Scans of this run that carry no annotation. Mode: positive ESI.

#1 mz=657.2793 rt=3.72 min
210.106 / 25
211.114 / 17
221.103 / 17
232.090 / 13
249.100 / 12
434.193 / 16
491.210 / 34
639.170 / 19
639.246 / 22
657.276 / 100

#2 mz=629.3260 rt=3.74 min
210.113 / 100
211.116 / 47
419.220 / 18
420.226 / 24

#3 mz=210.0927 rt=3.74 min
55.021 / 16
55.057 / 4
68.052 / 19
69.072 / 13
73.030 / 18
73.067 / 5
78.036 / 11
96.045 / 100

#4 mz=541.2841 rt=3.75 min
96.048 / 8
210.111 / 100
211.111 / 10
288.125 / 11
313.142 / 5
332.119 / 7
332.156 / 4
523.158 / 5

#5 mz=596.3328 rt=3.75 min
96.046 / 9
210.109 / 100
359.106 / 6
408.150 / 7
464.180 / 7
578.168 / 14
578.214 / 12
578.258 / 8
578.300 / 10
596.330 / 22

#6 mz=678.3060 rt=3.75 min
128.073 / 21
175.057 / 25
210.113 / 100
260.101 / 48
321.152 / 47
469.163 / 38
469.202 / 26
531.181 / 25
563.243 / 33
678.313 / 29

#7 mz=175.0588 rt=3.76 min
56.965 / 19
69.035 / 17
70.066 / 14
84.961 / 6
85.030 / 100
97.031 / 14
131.067 / 14

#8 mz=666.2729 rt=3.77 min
116.070 / 18
210.112 / 100
211.122 / 5
248.076 / 21
648.179 / 26
648.222 / 26

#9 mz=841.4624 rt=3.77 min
210.111 / 100
419.206 / 15
419.223 / 26
423.222 / 9
423.287 / 11
494.201 / 6
632.315 / 9
632.343 / 9

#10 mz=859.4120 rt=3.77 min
210.108 / 31
232.093 / 100
232.107 / 32
441.180 / 27
441.206 / 80
650.261 / 23
650.289 / 60
650.313 / 63
650.342 / 23
815.284 / 26

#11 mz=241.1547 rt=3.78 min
70.067 / 100
144.102 / 50
166.046 / 5
167.055 / 11

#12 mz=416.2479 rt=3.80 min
72.081 / 29
86.094 / 39
141.106 / 25
169.097 / 41
186.124 / 100
208.058 / 16
214.118 / 50
236.127 / 24
327.206 / 37
332.132 / 18

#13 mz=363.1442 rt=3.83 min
123.045 / 11
165.071 / 6
167.070 / 100
181.083 / 4
213.080 / 5
231.093 / 7
301.104 / 6
313.105 / 7
318.126 / 6
345.129 / 10

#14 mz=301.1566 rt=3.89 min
84.046 / 68
86.096 / 56
129.065 / 47
130.064 / 100
169.078 / 38
170.060 / 38
197.126 / 44
198.132 / 90
255.127 / 38
283.090 / 40

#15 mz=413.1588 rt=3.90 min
70.068 / 17
98.976 / 52
171.034 / 37
197.127 / 20
213.127 / 21
217.038 / 100
235.078 / 19
281.080 / 32
369.189 / 25
413.165 / 57

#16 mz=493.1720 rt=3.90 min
197.129 / 11
209.005 / 16
253.062 / 61
297.053 / 100
383.128 / 9
447.168 / 95
475.128 / 7
475.153 / 27
475.177 / 20
493.171 / 47

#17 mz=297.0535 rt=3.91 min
121.067 / 20
154.089 / 23
177.066 / 35
191.002 / 26
205.017 / 31
207.028 / 26
248.986 / 55
253.059 / 20
265.026 / 77
281.051 / 100

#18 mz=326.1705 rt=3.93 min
70.067 / 100
72.082 / 19
84.045 / 33
118.084 / 5
181.097 / 65
197.123 / 14
209.093 / 27
229.159 / 26
308.157 / 9
326.175 / 8

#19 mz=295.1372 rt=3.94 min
91.056 / 21
103.053 / 9
120.080 / 9
130.066 / 16
147.093 / 6
175.088 / 22
186.094 / 10
203.117 / 23
231.113 / 100
249.122 / 7

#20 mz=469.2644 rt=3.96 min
70.068 / 20
116.069 / 9
130.086 / 28
156.080 / 10
205.092 / 5
213.121 / 100
229.147 / 17
257.157 / 5
294.107 / 8
433.133 / 5

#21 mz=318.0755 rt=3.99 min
70.960 / 15
72.938 / 26
114.948 / 100
131.950 / 22
132.957 / 17
142.952 / 28
142.978 / 16
158.937 / 26
173.962 / 78
185.998 / 34

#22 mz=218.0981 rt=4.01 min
54.987 / 5
55.058 / 18
71.953 / 7
73.067 / 11
98.975 / 100
128.107 / 5
146.054 / 5
171.033 / 12
174.088 / 6
200.127 / 6

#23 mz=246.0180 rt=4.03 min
72.939 / 22
95.013 / 100
114.948 / 23
130.064 / 9
141.059 / 8
151.075 / 31
174.053 / 30
215.054 / 16
230.085 / 23
231.055 / 33

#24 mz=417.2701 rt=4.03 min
55.057 / 13
72.083 / 53
86.098 / 56
171.146 / 100
186.026 / 14
199.141 / 66
219.134 / 68
233.119 / 16
285.127 / 15
312.226 / 13

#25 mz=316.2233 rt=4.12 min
69.073 / 10
70.067 / 19
86.098 / 100
116.071 / 25
130.049 / 11
142.082 / 9
173.127 / 56
199.179 / 41
203.141 / 30
227.174 / 12

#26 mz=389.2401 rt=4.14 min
72.082 / 38
86.095 / 21
162.102 / 18
173.128 / 100
189.119 / 42
201.126 / 39
251.965 / 13
300.172 / 21
300.204 / 17
356.078 / 28

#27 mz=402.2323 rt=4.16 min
70.067 / 8
86.097 / 11
100.077 / 11
130.100 / 12
173.063 / 8
200.128 / 26
229.154 / 9
344.198 / 9
384.218 / 20
402.231 / 100

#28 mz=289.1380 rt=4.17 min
86.098 / 29
128.107 / 29
154.064 / 22
181.074 / 26
182.083 / 100
195.090 / 22
211.087 / 81
241.096 / 16
253.097 / 13
271.109 / 19

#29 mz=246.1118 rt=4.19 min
147.055 / 8
160.075 / 38
174.089 / 31
183.118 / 9
184.079 / 10
188.070 / 13
202.083 / 36
230.086 / 16
231.089 / 100
246.111 / 60

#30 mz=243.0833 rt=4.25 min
84.043 / 100
86.098 / 94
98.065 / 31
128.038 / 22
129.067 / 36
197.123 / 74
197.135 / 27
201.062 / 25
215.124 / 23
225.130 / 23

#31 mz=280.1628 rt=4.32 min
95.064 / 19
121.030 / 16
132.074 / 12
149.024 / 93
150.026 / 100
164.063 / 14
180.099 / 20
205.137 / 15
216.118 / 29
280.160 / 73

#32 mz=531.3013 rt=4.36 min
126.092 / 26
130.086 / 13
144.102 / 18
225.160 / 100
253.155 / 56
289.172 / 22
366.230 / 15
513.232 / 12
513.285 / 74
531.306 / 25

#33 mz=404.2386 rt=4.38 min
72.083 / 20
84.039 / 21
86.099 / 26
98.093 / 21
144.100 / 100
186.113 / 23
257.186 / 68
386.123 / 22
386.165 / 25
386.200 / 18

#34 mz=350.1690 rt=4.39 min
146.056 / 9
160.078 / 6
180.060 / 19
192.095 / 6
205.098 / 8
233.117 / 9
253.147 / 12
279.129 / 41
332.146 / 5
350.165 / 100

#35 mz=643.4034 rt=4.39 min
72.083 / 24
140.070 / 33
171.149 / 55
185.161 / 34
199.146 / 100
239.131 / 31
239.146 / 24
316.223 / 94
328.192 / 47
328.234 / 25

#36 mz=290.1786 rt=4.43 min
56.054 / 15
70.077 / 13
84.082 / 68
85.086 / 35
86.098 / 12
130.087 / 100
131.088 / 54
145.068 / 11
183.071 / 13
290.175 / 16

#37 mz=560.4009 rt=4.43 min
72.084 / 15
86.098 / 13
156.078 / 12
171.149 / 63
199.143 / 100
217.153 / 14
245.197 / 14
247.107 / 17
316.210 / 15
316.227 / 40

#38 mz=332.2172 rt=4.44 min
74.063 / 10
86.099 / 31
101.073 / 13
142.121 / 12
143.119 / 5
170.080 / 7
187.144 / 100
200.101 / 5
215.145 / 9
231.162 / 12

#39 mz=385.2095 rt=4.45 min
70.067 / 62
72.081 / 40
86.098 / 13
175.108 / 24
183.116 / 18
183.149 / 100
185.170 / 11
211.143 / 51
310.174 / 8
367.198 / 9

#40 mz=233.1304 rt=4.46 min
131.055 / 33
132.067 / 23
133.077 / 88
157.079 / 18
159.091 / 23
187.116 / 43
191.079 / 41
203.096 / 45
215.118 / 33
233.129 / 100

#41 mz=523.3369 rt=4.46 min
86.099 / 27
245.184 / 100
266.137 / 17
279.095 / 17
283.041 / 13
317.019 / 14
322.140 / 55
433.144 / 21
505.187 / 17
505.204 / 26

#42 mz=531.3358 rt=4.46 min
86.095 / 34
198.108 / 25
225.125 / 16
225.153 / 21
232.117 / 17
245.187 / 100
267.178 / 25
287.113 / 47
416.197 / 12
513.220 / 21

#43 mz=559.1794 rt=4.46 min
86.099 / 44
245.186 / 55
246.183 / 18
291.063 / 32
330.204 / 13
341.096 / 9
376.075 / 18
391.170 / 19
541.164 / 85
559.183 / 100

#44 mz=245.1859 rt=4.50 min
53.042 / 13
54.045 / 8
57.061 / 5
69.072 / 20
81.035 / 88
82.039 / 48
86.098 / 100
91.055 / 7
130.064 / 4
203.081 / 5

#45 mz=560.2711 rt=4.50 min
86.093 / 5
129.071 / 8
156.079 / 30
170.057 / 17
174.089 / 16
188.068 / 9
201.096 / 6
230.077 / 33
247.107 / 100
296.046 / 6

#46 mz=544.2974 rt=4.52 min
70.067 / 10
169.134 / 33
197.127 / 25
201.119 / 8
235.091 / 13
310.209 / 21
348.165 / 7
348.182 / 6
397.221 / 7
544.290 / 100

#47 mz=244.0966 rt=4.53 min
53.042 / 18
81.035 / 100
244.097 / 21

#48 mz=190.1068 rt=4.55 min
55.058 / 45
56.052 / 5
57.060 / 8
72.083 / 100
144.102 / 30

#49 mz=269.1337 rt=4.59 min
110.072 / 47
111.073 / 34
124.039 / 44
131.006 / 37
156.074 / 36
157.082 / 38
207.089 / 25
223.129 / 29
223.146 / 26
269.134 / 100

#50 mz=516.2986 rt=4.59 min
72.082 / 37
185.171 / 37
213.159 / 100
217.101 / 50
229.115 / 59
304.155 / 34
312.149 / 35
316.182 / 78
441.278 / 82
498.280 / 44

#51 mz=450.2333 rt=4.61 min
72.082 / 24
120.083 / 49
130.052 / 43
147.077 / 47
177.102 / 67
178.090 / 24
205.096 / 48
246.147 / 62
432.164 / 24
450.229 / 100

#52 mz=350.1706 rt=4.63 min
96.047 / 12
136.040 / 13
167.079 / 5
170.115 / 6
207.111 / 100
212.076 / 7
235.108 / 7
255.131 / 19

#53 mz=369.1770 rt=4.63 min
70.066 / 32
139.051 / 17
144.102 / 100
181.058 / 38
209.048 / 32
223.107 / 14
224.095 / 38
238.086 / 13
323.098 / 23
369.177 / 16

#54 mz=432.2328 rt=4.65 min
86.096 / 14
144.101 / 100
198.045 / 8
257.183 / 41
258.115 / 9
261.153 / 14
285.168 / 8
320.107 / 8
414.140 / 8
414.209 / 10

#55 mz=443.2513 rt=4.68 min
70.068 / 27
144.102 / 33
148.067 / 39
169.135 / 85
197.127 / 100
247.125 / 25
271.167 / 29
311.053 / 21
425.178 / 42
443.257 / 89

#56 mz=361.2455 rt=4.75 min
70.065 / 7
96.043 / 10
122.062 / 8
144.102 / 34
145.103 / 28
166.122 / 100
196.131 / 34
218.088 / 7
315.142 / 9
343.143 / 15

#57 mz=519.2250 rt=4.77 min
116.068 / 47
129.067 / 41
136.075 / 100
137.077 / 40
217.092 / 69
240.098 / 37
280.137 / 43
281.056 / 41
323.026 / 56
404.151 / 90

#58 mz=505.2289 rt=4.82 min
134.044 / 13
143.117 / 22
144.080 / 100
156.108 / 8
171.111 / 12
217.096 / 83
288.194 / 13
289.142 / 8
289.191 / 15
505.234 / 16

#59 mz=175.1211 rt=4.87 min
56.972 / 5
78.032 / 6
84.962 / 11
117.054 / 8
118.064 / 18
118.076 / 8
145.077 / 64
159.093 / 100
160.098 / 81
175.125 / 64

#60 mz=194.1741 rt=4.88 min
58.071 / 9
77.043 / 66
84.091 / 16
107.053 / 84
123.097 / 33
124.096 / 100
135.036 / 42
135.046 / 42
135.090 / 21
194.176 / 79

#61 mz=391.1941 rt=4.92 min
70.067 / 13
86.098 / 5
120.085 / 4
121.025 / 4
144.080 / 5
149.023 / 100
167.037 / 6
198.107 / 4
391.192 / 70

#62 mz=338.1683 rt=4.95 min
70.069 / 6
158.094 / 10
164.065 / 6
235.143 / 34
267.132 / 9
281.144 / 13
320.102 / 9
320.142 / 8
320.165 / 8
338.172 / 100

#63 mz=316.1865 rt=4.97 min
55.056 / 17
72.083 / 100
86.099 / 19
114.091 / 23
173.127 / 11
175.106 / 17
256.094 / 16
257.093 / 10
300.084 / 15
316.189 / 10

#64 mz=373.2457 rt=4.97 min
72.084 / 50
73.049 / 34
86.098 / 62
143.117 / 37
171.146 / 32
189.123 / 41
203.137 / 27
252.963 / 68
268.996 / 100
357.067 / 76

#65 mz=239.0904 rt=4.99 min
65.043 / 41
70.067 / 44
77.040 / 39
90.047 / 32
105.068 / 75
121.073 / 25
133.061 / 100
133.073 / 26
140.074 / 20
161.057 / 99

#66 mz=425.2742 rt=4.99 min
70.067 / 16
116.075 / 5
185.158 / 6
213.122 / 100
246.094 / 4
379.144 / 5
387.130 / 4
389.157 / 7
407.147 / 8

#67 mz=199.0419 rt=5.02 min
50.019 / 6
51.026 / 15
53.041 / 6
77.040 / 100
79.056 / 54
107.049 / 12
135.043 / 31

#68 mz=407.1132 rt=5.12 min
120.080 / 6
121.994 / 8
147.078 / 5
214.018 / 7
214.052 / 11
233.163 / 5
297.053 / 100
315.059 / 10
389.087 / 8
389.108 / 27

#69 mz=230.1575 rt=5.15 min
70.067 / 100
71.070 / 67
126.075 / 31
141.060 / 13
156.104 / 12
181.094 / 13
182.100 / 95
184.095 / 13
198.094 / 19
230.159 / 15

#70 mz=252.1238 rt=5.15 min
79.058 / 56
130.066 / 43
147.081 / 38
148.076 / 38
160.084 / 40
162.098 / 100
180.061 / 42
192.095 / 65
234.147 / 38
252.126 / 90

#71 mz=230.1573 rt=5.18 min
70.066 / 100
71.070 / 46
126.076 / 17
154.070 / 12
154.996 / 23
156.101 / 16
172.079 / 15
182.104 / 24
185.072 / 18
212.106 / 38

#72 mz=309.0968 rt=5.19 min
89.042 / 13
117.034 / 23
133.078 / 10
134.035 / 12
145.029 / 80
149.060 / 19
177.055 / 100
187.028 / 6
249.143 / 7
291.099 / 6

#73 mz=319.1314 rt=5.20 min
97.063 / 9
139.050 / 7
143.046 / 8
153.064 / 7
159.076 / 16
199.106 / 15
227.135 / 7
255.130 / 100
273.117 / 13
301.110 / 10

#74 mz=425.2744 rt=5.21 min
70.067 / 23
86.097 / 6
116.069 / 10
185.164 / 9
213.121 / 100
407.181 / 9

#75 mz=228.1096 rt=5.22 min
112.042 / 34
113.044 / 18
114.044 / 30
126.047 / 14
140.048 / 16
140.104 / 11
167.071 / 15
183.067 / 19
184.076 / 77
228.111 / 100

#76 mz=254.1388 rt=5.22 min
69.071 / 5
77.039 / 5
94.065 / 9
122.059 / 100
180.065 / 12
193.092 / 5
208.108 / 8
236.125 / 95

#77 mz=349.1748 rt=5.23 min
91.057 / 16
137.064 / 11
143.047 / 16
144.109 / 14
161.059 / 82
176.069 / 23
178.084 / 100
215.116 / 10
263.092 / 15
267.052 / 11

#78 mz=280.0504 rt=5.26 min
84.048 / 9
121.034 / 13
149.022 / 100
149.059 / 12
150.028 / 86
202.046 / 29
221.081 / 51
232.049 / 19
234.121 / 11
234.156 / 8

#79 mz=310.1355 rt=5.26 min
70.069 / 22
135.038 / 26
152.065 / 44
154.988 / 28
160.081 / 23
192.082 / 43
197.051 / 100
222.122 / 27
292.145 / 23
293.146 / 31

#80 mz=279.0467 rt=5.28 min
65.041 / 6
84.045 / 10
93.037 / 5
121.029 / 12
149.023 / 100
201.048 / 13
231.049 / 6

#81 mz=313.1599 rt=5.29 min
70.068 / 15
131.001 / 35
138.057 / 36
147.044 / 19
154.059 / 13
175.008 / 16
195.084 / 12
196.089 / 17
267.053 / 27
313.157 / 100

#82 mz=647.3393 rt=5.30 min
72.082 / 9
129.066 / 8
144.102 / 100
166.088 / 7
212.100 / 6
240.098 / 15
255.133 / 4
265.154 / 41
366.170 / 5
383.192 / 68

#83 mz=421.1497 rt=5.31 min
72.086 / 13
116.069 / 23
120.084 / 29
173.095 / 7
176.097 / 28
219.120 / 23
257.090 / 25
329.061 / 100
362.087 / 10
403.186 / 32

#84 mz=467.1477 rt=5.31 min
120.075 / 21
207.007 / 38
265.166 / 27
332.086 / 24
350.084 / 18
350.101 / 91
352.180 / 79
421.122 / 60
421.130 / 20
421.150 / 100

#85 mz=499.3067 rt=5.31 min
70.068 / 15
86.096 / 7
116.072 / 4
121.991 / 2
213.080 / 3
453.090 / 4
499.306 / 100

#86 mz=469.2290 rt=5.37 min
70.068 / 36
86.096 / 39
148.064 / 39
181.098 / 64
205.046 / 17
209.091 / 43
254.090 / 16
261.144 / 100
294.193 / 24
469.225 / 66

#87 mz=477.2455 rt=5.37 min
70.068 / 31
86.092 / 14
128.105 / 27
156.074 / 61
235.116 / 73
253.131 / 100
299.103 / 12
362.161 / 13
413.200 / 16
459.165 / 15

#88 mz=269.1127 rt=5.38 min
70.066 / 57
98.972 / 31
131.007 / 39
133.061 / 27
143.045 / 60
177.102 / 35
177.136 / 28
199.109 / 100
223.137 / 63
269.110 / 43

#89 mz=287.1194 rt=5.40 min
99.045 / 10
143.046 / 23
153.032 / 7
157.063 / 12
171.043 / 9
181.095 / 9
199.108 / 100
223.111 / 9
227.105 / 10
269.115 / 40

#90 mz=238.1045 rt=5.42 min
69.951 / 10
72.939 / 12
124.037 / 10
128.061 / 10
139.038 / 85
149.107 / 18
179.969 / 12
209.145 / 17
220.130 / 45
238.101 / 100

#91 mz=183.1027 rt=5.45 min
55.938 / 39
56.945 / 68
77.038 / 50
89.041 / 19
115.057 / 75
135.088 / 22
137.057 / 100
140.050 / 28
142.058 / 25
168.068 / 31

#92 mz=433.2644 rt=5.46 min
84.050 / 18
86.099 / 25
120.082 / 30
154.057 / 15
166.089 / 15
209.094 / 21
215.137 / 28
268.137 / 21
286.147 / 100
310.210 / 13

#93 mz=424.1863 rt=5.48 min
130.065 / 11
143.074 / 17
146.060 / 9
154.065 / 8
158.095 / 83
167.073 / 6
168.081 / 24
188.071 / 22
214.085 / 44
231.113 / 100

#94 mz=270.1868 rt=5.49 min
70.066 / 15
181.071 / 16
183.148 / 11
221.115 / 30
222.118 / 10
225.168 / 25
238.120 / 100
239.118 / 17
239.135 / 32
242.201 / 16

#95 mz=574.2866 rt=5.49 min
158.099 / 100
168.083 / 19
214.084 / 52
229.115 / 12
231.108 / 98
232.125 / 21
326.169 / 34
344.171 / 38
530.258 / 18
556.264 / 42

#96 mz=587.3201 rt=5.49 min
143.074 / 19
158.094 / 64
211.157 / 24
214.095 / 38
231.100 / 29
231.114 / 100
242.150 / 76
357.213 / 51
357.227 / 20
587.323 / 65

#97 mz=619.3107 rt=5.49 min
158.093 / 52
188.073 / 21
214.080 / 29
215.095 / 22
231.110 / 100
232.115 / 55
241.154 / 24
247.129 / 63
248.134 / 43
389.152 / 22

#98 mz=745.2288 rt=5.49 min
158.097 / 18
170.092 / 4
214.090 / 7
231.110 / 23
285.039 / 6
301.123 / 8
356.109 / 4
358.048 / 13
471.151 / 15
515.140 / 100

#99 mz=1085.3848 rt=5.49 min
154.063 / 4
158.096 / 15
188.061 / 13
214.086 / 12
231.113 / 100
573.189 / 5
855.209 / 4
1085.396 / 94

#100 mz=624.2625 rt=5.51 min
120.083 / 7
143.077 / 7
158.095 / 32
168.079 / 6
188.071 / 20
214.074 / 6
214.086 / 24
231.113 / 100
281.107 / 7
394.195 / 18

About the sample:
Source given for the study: vinegar
Acquired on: Agilent 5977B,  TripleTOF5600
Run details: material: commercial vinegar
Study: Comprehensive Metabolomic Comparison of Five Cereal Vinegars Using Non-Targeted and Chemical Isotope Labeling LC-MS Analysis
